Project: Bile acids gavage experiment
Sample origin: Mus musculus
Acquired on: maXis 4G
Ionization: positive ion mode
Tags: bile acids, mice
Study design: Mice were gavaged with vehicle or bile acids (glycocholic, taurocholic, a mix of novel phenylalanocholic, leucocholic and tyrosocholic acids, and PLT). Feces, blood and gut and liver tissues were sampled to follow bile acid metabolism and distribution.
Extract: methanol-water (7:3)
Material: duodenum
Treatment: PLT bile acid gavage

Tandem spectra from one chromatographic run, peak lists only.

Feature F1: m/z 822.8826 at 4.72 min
over 40% | 538.279
10 to 40% | 462.263, 463.267, 480.277, 498.282, 500.303, 516.292, 521.277, 539.280, 554.243, 560.267, 561.277, 616.262, 822.887

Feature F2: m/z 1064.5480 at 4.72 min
over 40% | 462.266, 480.276, 498.291, 516.293, 538.280
10 to 40% | 481.280, 499.294, 517.308, 533.321, 539.279, 1031.588, 1032.595, 1051.540, 1053.575

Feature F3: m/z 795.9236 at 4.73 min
over 40% | 462.266, 480.279, 498.287, 538.278, 539.280
10 to 40% | 337.252, 463.264, 464.269, 481.279, 499.293, 516.293, 517.300, 533.321, 554.246

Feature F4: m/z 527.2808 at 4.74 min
over 40% | 337.248, 462.263
10 to 40% | 148.007, 185.136, 227.145, 338.254, 395.250, 413.263, 463.268, 464.277, 480.281, 502.246, 520.264, 521.273

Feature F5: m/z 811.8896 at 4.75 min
over 40% | 538.278
10 to 40% | 462.265, 463.271, 480.276, 481.279, 498.292, 499.299, 516.300, 520.275, 539.280, 554.250, 560.277, 748.841, 775.874

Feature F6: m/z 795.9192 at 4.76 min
over 40% | 462.262, 480.279, 498.288, 538.282
10 to 40% | 463.270, 464.274, 481.276, 482.279, 499.286, 516.301, 517.303, 520.263, 539.284, 554.245

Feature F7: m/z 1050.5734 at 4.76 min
over 40% | 480.278, 498.287, 516.295, 538.279
10 to 40% | 462.262, 481.284, 500.258, 505.202, 506.204, 533.322, 534.328, 539.284, 1031.595, 1032.589

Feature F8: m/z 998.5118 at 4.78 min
over 40% | 462.262, 480.274, 498.285
10 to 40% | 337.251, 462.220, 463.272, 464.273, 481.285, 499.307, 516.302
up to 10% | 520.294, 538.286, 554.260, 560.257

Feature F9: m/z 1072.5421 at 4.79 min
over 40% | 462.264, 538.281, 1051.518, 1053.559, 1069.532, 1070.549
10 to 40% | 480.282, 516.297, 533.317, 539.291, 560.263, 1052.534, 1054.561, 1055.574

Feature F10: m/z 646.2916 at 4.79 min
over 40% | 554.245
10 to 40% | 555.247, 572.259
up to 10% | 337.254, 556.247

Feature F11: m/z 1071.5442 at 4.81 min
over 40% | 538.281, 1051.525, 1053.571, 1069.541
10 to 40% | 462.265, 463.265, 480.276, 498.286, 500.295, 539.285, 1052.528, 1054.549, 1056.572, 1071.544

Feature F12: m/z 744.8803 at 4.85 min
over 40% | 147.078, 260.161, 488.252
10 to 40% | 130.051, 185.165, 213.164, 215.140, 462.267, 489.249, 554.247, 555.253
up to 10% | 229.103, 242.151, 490.247

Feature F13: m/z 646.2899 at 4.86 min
over 40% | 554.244
10 to 40% | 555.245, 572.254
up to 10% | 556.256

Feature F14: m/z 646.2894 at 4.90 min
over 40% | 554.244
10 to 40% | 555.250, 572.253
up to 10% | 215.135, 556.246

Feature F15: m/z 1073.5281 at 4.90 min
over 40% | 462.266, 498.285, 538.279, 560.256
10 to 40% | 480.281, 499.294, 516.297, 520.263, 539.280, 554.241, 1052.534, 1053.565, 1054.582, 1070.530

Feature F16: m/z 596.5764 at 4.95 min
over 40% | 235.107, 554.246, 555.247, 572.254
10 to 40% | 129.107, 263.101, 284.163, 364.150, 504.260, 556.237, 573.259
up to 10% | 169.097, 236.114, 539.323

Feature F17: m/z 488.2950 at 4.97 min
over 40% | 488.295
10 to 40% | 413.262
up to 10% | 119.087, 147.116, 185.133, 213.134, 245.972, 351.006, 353.254, 415.208, 431.272, 443.176, 450.220, 470.283

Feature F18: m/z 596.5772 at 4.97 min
over 40% | 235.108, 263.104, 554.242, 555.233, 572.257
10 to 40% | 200.107, 236.106, 240.141, 337.248, 368.187, 536.233, 556.246, 573.226, 573.266

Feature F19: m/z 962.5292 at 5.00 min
over 40% | 554.248
10 to 40% | 462.268, 538.279, 555.245, 556.230, 560.259, 572.252
up to 10% | 126.025, 175.085, 337.257, 463.266, 480.280, 539.272, 561.268

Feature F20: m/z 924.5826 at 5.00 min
over 40% | 922.016
10 to 40% | 462.267, 923.008
up to 10% | 463.245, 480.280, 498.287, 554.248

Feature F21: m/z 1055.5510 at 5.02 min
over 40% | 538.282, 539.282, 560.257
10 to 40% | 462.265, 463.258, 464.281, 480.271, 481.289, 498.287, 540.285, 554.245, 561.265, 1017.514, 1053.543

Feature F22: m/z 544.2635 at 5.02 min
over 40% | 544.263
10 to 40% | 462.264, 480.478, 526.251, 538.242, 542.251
up to 10% | 337.243, 415.260, 424.466, 480.289, 484.237, 500.238, 523.269, 534.198

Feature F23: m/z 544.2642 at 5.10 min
over 40% | 544.267
10 to 40% | 538.251
up to 10% | 148.005, 502.232, 519.216, 520.187, 520.238, 521.237, 525.236, 526.261, 527.252, 536.241, 539.253, 542.244

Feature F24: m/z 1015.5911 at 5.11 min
over 40% | 462.265, 464.279, 480.277, 498.290
10 to 40% | 463.271, 465.279, 481.279, 482.292, 483.291, 500.300, 516.301, 522.287
up to 10% | 499.292, 501.307

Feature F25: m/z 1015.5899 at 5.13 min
over 40% | 462.262, 464.282, 480.278, 482.293, 498.290
10 to 40% | 463.257, 465.287, 481.281, 483.295, 500.299, 516.300, 520.266, 522.287, 544.264

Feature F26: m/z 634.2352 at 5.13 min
over 40% | 538.249
10 to 40% | 539.252, 540.250, 556.259, 557.256
up to 10% | 431.262, 541.249

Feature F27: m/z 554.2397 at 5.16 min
over 40% | 554.243
10 to 40% | 518.203
up to 10% | 337.250, 413.270, 457.316, 475.329, 476.342, 519.216, 520.267, 536.225, 537.233, 538.246, 539.252, 552.217

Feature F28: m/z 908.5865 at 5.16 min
over 40% | 464.280
10 to 40% | 465.284, 466.285, 482.293, 500.303
up to 10% | 483.297, 501.308

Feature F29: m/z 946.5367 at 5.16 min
over 40% | 538.250
10 to 40% | 539.257, 540.250, 556.261, 557.263, 946.531
up to 10% | 431.280, 464.286, 520.267, 522.284, 544.272, 943.998

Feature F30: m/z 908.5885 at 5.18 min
over 40% | 464.280
10 to 40% | 465.283, 482.293, 500.298
up to 10% | 120.089, 339.259, 466.283, 483.297, 501.302, 522.287, 538.247

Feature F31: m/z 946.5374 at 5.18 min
over 40% | 538.249, 556.257
10 to 40% | 229.156, 464.286, 522.279, 539.252, 540.251, 544.263, 557.264, 943.995, 946.537
up to 10% | 129.107, 465.296, 545.273

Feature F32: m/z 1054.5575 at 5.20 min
over 40% | 464.281, 522.284, 538.274, 544.268
10 to 40% | 482.288, 498.286, 500.296, 560.254, 1035.532, 1036.534, 1037.570, 1038.561, 1039.552, 1054.558

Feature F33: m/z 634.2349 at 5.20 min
over 40% | 538.252
10 to 40% | 539.253, 540.255, 556.260, 557.259
up to 10% | 180.099, 542.241, 554.244, 558.264

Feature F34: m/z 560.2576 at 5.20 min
over 40% | 560.262
10 to 40% | 538.251, 539.258, 558.242
up to 10% | 129.106, 136.077, 337.248, 486.253, 504.215, 508.242, 519.199, 522.262, 540.266, 557.260

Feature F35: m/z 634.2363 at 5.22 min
over 40% | 538.247, 556.266
10 to 40% | 539.249, 540.246, 557.264
up to 10% | 541.245, 558.266

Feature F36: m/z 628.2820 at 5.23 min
over 40% | 538.250
10 to 40% | 539.253, 540.251, 554.241, 556.261, 557.266
up to 10% | 149.105, 215.143, 371.101, 371.170, 455.285, 536.195, 560.262, 561.258

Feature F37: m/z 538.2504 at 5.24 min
over 40% | 538.250
10 to 40% | 148.006, 413.264, 502.230, 520.237
up to 10% | 337.248, 359.231, 395.256, 484.242, 485.254, 503.233, 521.244, 522.238, 536.236

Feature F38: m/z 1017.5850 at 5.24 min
over 40% | 464.284, 482.290, 498.284, 500.302, 501.300, 522.286, 1015.603
10 to 40% | 462.257, 465.283, 480.275, 481.280, 483.297, 516.303, 544.269

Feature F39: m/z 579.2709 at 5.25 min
over 40% | 538.250, 539.252
10 to 40% | 556.256, 557.263
up to 10% | 502.220, 520.239, 540.251

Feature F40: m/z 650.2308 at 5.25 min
over 40% | 554.244
10 to 40% | 553.238, 555.243, 556.253, 572.250
up to 10% | 84.052, 129.114, 136.078, 476.336, 491.327, 558.221, 560.255, 561.274, 573.267

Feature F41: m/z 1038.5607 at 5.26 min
over 40% | 464.278, 522.285, 538.277, 544.270
10 to 40% | 129.106, 465.285, 486.254, 504.285, 520.268, 523.291, 540.272, 560.260, 965.511, 1038.556

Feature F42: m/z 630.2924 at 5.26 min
over 40% | 538.248
10 to 40% | 539.250, 556.261
up to 10% | 353.228, 520.231, 536.236, 540.246, 554.242, 557.263

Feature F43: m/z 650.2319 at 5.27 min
over 40% | 554.246
10 to 40% | 555.242, 556.247
up to 10% | 166.064, 336.161, 462.293, 544.267, 552.231, 554.175, 557.216, 572.252, 573.234, 578.234, 601.720

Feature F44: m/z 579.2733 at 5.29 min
over 40% | 538.250
10 to 40% | 539.258, 556.265
up to 10% | 540.242, 554.235, 557.266

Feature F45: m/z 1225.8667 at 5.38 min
over 40% | 817.580, 818.583
10 to 40% | 355.261, 373.271, 374.275, 799.569, 819.587
up to 10% | 391.282, 800.574

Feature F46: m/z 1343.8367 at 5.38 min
over 40% | 839.563, 840.566
10 to 40% | 841.569

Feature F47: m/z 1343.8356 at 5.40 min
over 40% | 839.562, 840.566
10 to 40% | 841.569
up to 10% | 431.275

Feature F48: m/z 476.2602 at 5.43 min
over 40% | 355.262, 465.251
10 to 40% | 356.265, 447.240, 466.255
up to 10% | 337.248, 373.263, 448.244

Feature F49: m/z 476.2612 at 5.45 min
over 40% | 355.262, 465.251
10 to 40% | 356.262, 430.233, 447.249, 466.255
up to 10% | 145.098, 147.118, 187.111, 337.252, 355.216, 374.270, 428.779, 448.252

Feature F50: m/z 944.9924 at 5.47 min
over 40% | 538.278
10 to 40% | 431.279, 464.286, 516.294, 517.298, 533.304, 534.318, 535.324, 539.278, 944.999
up to 10% | 120.081, 228.145, 355.255, 822.678

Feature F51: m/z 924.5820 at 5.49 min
over 40% | 922.013
10 to 40% | 462.268, 923.022
up to 10% | 480.277, 498.288, 516.306

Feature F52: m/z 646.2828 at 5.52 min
over 40% | 554.243
10 to 40% | 555.248, 572.256
up to 10% | 184.083, 447.237, 471.308, 536.253, 573.221, 573.255

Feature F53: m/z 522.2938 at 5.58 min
over 40% | 148.006, 486.262
10 to 40% | 149.999, 161.134, 339.261, 379.279, 397.263, 398.262, 487.270, 504.269
up to 10% | 149.012, 215.141, 505.261, 505.293

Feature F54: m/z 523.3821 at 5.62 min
over 40% | 148.006, 337.253
10 to 40% | 132.103, 209.131, 211.141, 214.146, 227.143, 295.241, 319.236, 338.254, 468.345, 486.259, 504.267
up to 10% | 227.174

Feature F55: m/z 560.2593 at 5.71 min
over 40% | 560.264
10 to 40% | 558.234
up to 10% | 120.088, 184.077, 201.145, 228.145, 273.073, 338.255, 403.840, 503.358, 526.255, 536.239, 538.261, 554.250

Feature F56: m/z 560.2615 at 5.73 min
over 40% | 560.259
10 to 40% | 558.243
up to 10% | 167.096, 241.200, 249.141, 319.229, 337.251, 338.243, 364.932, 427.311, 506.226, 524.239, 554.251, 557.227

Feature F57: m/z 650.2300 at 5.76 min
over 40% | 554.243
10 to 40% | 555.248, 556.245
up to 10% | 572.267, 573.265

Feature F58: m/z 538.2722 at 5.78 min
over 40% | 148.006, 484.244
10 to 40% | 184.072, 359.231, 395.259, 413.268, 485.247, 502.258, 520.245
up to 10% | 295.196, 337.254, 396.245, 502.215, 521.242

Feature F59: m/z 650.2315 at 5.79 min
over 40% | 554.244
10 to 40% | 555.252, 556.241
up to 10% | 299.138, 557.244, 572.247, 573.259

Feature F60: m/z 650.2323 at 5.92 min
over 40% | 554.242, 555.250
10 to 40% | 556.258, 572.256
up to 10% | 84.087, 179.134, 194.082, 253.216, 385.220, 457.344, 525.701, 557.249, 560.260, 572.208

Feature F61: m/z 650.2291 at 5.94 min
over 40% | 554.246
10 to 40% | 555.253, 556.242, 572.257
up to 10% | 463.535, 524.316, 570.232, 573.258

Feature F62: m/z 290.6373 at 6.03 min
over 40% | 125.003, 184.075, 216.978
10 to 40% | 86.102, 98.988, 104.114, 119.090, 154.950, 179.075, 181.029, 190.965, 198.971, 240.100, 241.071

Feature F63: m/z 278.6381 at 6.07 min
over 40% | 104.112, 184.075, 216.978
10 to 40% | 112.995, 125.003, 131.005, 149.014, 162.948, 167.027, 172.954, 190.964, 198.969, 210.971, 228.978

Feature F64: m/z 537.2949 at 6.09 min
over 40% | 104.111, 481.230
10 to 40% | 445.290
up to 10% | 146.984, 184.074, 335.265, 482.233, 502.261, 520.267

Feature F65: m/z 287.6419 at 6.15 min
over 40% | 184.075
10 to 40% | 104.112, 112.992, 125.003, 136.933, 149.014, 181.025, 190.965, 198.966, 216.979, 228.976, 240.106, 246.991, 256.002

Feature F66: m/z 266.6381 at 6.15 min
over 40% | 184.074
10 to 40% | 104.111, 125.004, 149.013, 154.946, 190.964, 198.968, 216.980, 228.979
up to 10% | 112.994, 136.934, 162.949, 163.018, 180.955

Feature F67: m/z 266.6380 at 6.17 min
over 40% | 184.075, 216.980
10 to 40% | 104.111, 112.996, 125.004, 149.015, 190.964, 198.970, 228.980
up to 10% | 86.101, 131.006, 154.946, 162.951, 167.026

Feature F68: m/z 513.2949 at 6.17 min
over 40% | 104.111, 457.231
up to 10% | 146.984, 311.257, 458.233, 476.312, 513.298

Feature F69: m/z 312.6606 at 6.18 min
over 40% | 184.074
10 to 40% | 104.112, 125.002, 131.004, 149.016, 167.022, 198.973, 216.979, 228.985, 240.104
up to 10% | 181.030, 210.972, 246.984, 296.055

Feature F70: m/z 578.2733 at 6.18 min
over 40% | 104.112
10 to 40% | 184.076, 216.977, 417.170, 476.254, 538.253
up to 10% | 296.051, 311.189, 329.197, 431.190, 435.180, 447.181, 473.192, 532.273

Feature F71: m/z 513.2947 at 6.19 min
over 40% | 104.111, 457.231
up to 10% | 146.982, 311.256, 458.234, 462.263, 476.314

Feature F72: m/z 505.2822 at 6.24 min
over 40% | 104.113, 184.074, 337.274, 473.193
10 to 40% | 338.271, 361.268, 362.267, 455.183, 459.230, 474.197, 494.319, 495.322
up to 10% | 164.009, 502.318

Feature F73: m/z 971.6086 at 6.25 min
over 40% | 494.321
10 to 40% | 337.272, 495.322
up to 10% | 104.112, 184.074, 338.277, 496.327, 500.274

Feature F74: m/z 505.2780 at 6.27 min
over 40% | 361.271, 362.276
10 to 40% | 203.180, 445.231
up to 10% | 104.111, 119.088, 133.104, 204.182, 269.225, 363.276, 446.234

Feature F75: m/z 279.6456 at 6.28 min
over 40% | 125.003, 184.074
10 to 40% | 86.102, 104.111, 181.029, 190.962, 216.978, 240.100
up to 10% | 112.995, 136.932, 162.949, 172.953, 185.078, 198.969

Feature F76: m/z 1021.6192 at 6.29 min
over 40% | 184.074, 520.336
10 to 40% | 521.339, 542.319
up to 10% | 185.078, 504.302, 522.344, 543.321, 544.337

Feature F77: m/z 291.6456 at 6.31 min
over 40% | 184.075
10 to 40% | 86.101, 104.111, 125.002, 181.029, 198.969, 216.979, 240.100
up to 10% | 131.003, 162.949, 172.952, 180.961, 190.963, 228.978

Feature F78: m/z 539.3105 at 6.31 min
over 40% | 146.985, 184.074, 337.272, 483.248
10 to 40% | 104.111, 240.098
up to 10% | 86.101, 359.254, 473.198, 484.246, 497.191

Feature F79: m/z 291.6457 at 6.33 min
over 40% | 184.075, 240.101
10 to 40% | 86.100, 104.110, 125.003, 136.934, 181.027, 185.078, 190.965, 198.968, 216.977
up to 10% | 162.950, 166.063, 228.979

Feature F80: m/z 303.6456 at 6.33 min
over 40% | 125.003, 184.075
10 to 40% | 86.103, 104.111, 136.932, 149.015, 154.942, 172.955, 181.024, 190.964, 216.980, 228.979, 240.099, 246.987

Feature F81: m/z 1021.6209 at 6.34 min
over 40% | 184.074, 544.337
10 to 40% | 520.339, 542.320, 543.321, 545.343
up to 10% | 185.078, 478.292, 500.274, 521.344, 546.345, 568.335

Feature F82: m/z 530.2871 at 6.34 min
over 40% | 184.074, 473.197
10 to 40% | 474.198
up to 10% | 104.111, 185.080, 240.100, 386.274, 455.186, 497.195

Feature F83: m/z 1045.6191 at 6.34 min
over 40% | 184.075, 544.338, 566.318, 568.337
10 to 40% | 478.293, 520.339, 521.340, 542.321, 545.343, 567.323, 569.340
up to 10% | 185.080, 543.323, 570.341

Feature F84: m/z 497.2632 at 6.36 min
over 40% | 184.074, 457.230
10 to 40% | 104.112, 439.218, 473.195, 494.320
up to 10% | 185.077, 195.007, 337.269, 458.243, 495.321

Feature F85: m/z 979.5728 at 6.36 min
over 40% | 478.290, 502.289
10 to 40% | 216.062, 337.271, 361.271, 460.280, 479.295, 484.279, 503.293, 520.336, 542.316
up to 10% | 500.270, 504.305, 543.318

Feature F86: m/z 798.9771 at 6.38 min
over 40% | 104.111, 520.337, 542.319
10 to 40% | 521.338, 543.321, 544.341, 798.978
up to 10% | 184.074, 483.245, 539.311, 539.809, 566.322

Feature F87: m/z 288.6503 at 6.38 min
over 40% | 184.074
10 to 40% | 104.109, 125.004, 149.011, 181.024, 214.944, 240.103, 256.001, 274.012
up to 10% | 86.102, 188.924, 216.975, 237.989, 270.968

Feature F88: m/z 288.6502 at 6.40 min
over 40% | 184.074
10 to 40% | 104.110, 125.005, 131.004, 144.999, 172.953, 181.024, 190.962, 214.940, 216.978, 228.978, 240.100, 255.999
up to 10% | 112.994

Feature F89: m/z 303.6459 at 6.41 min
over 40% | 184.074
10 to 40% | 86.099, 104.111, 125.004, 149.016, 162.949, 185.077, 190.964, 216.979, 228.980, 240.103
up to 10% | 136.934, 167.023, 181.029

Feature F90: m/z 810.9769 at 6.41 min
over 40% | 104.111, 542.323, 544.342
10 to 40% | 184.074, 483.249, 520.341, 521.346, 543.329, 545.349, 566.327, 567.327, 568.342
up to 10% | 105.113, 590.323

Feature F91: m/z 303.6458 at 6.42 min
over 40% | 184.074
10 to 40% | 86.102, 104.111, 125.003, 149.015, 190.963, 216.978, 228.979, 240.097, 246.990
up to 10% | 162.953, 185.078, 210.969, 265.100
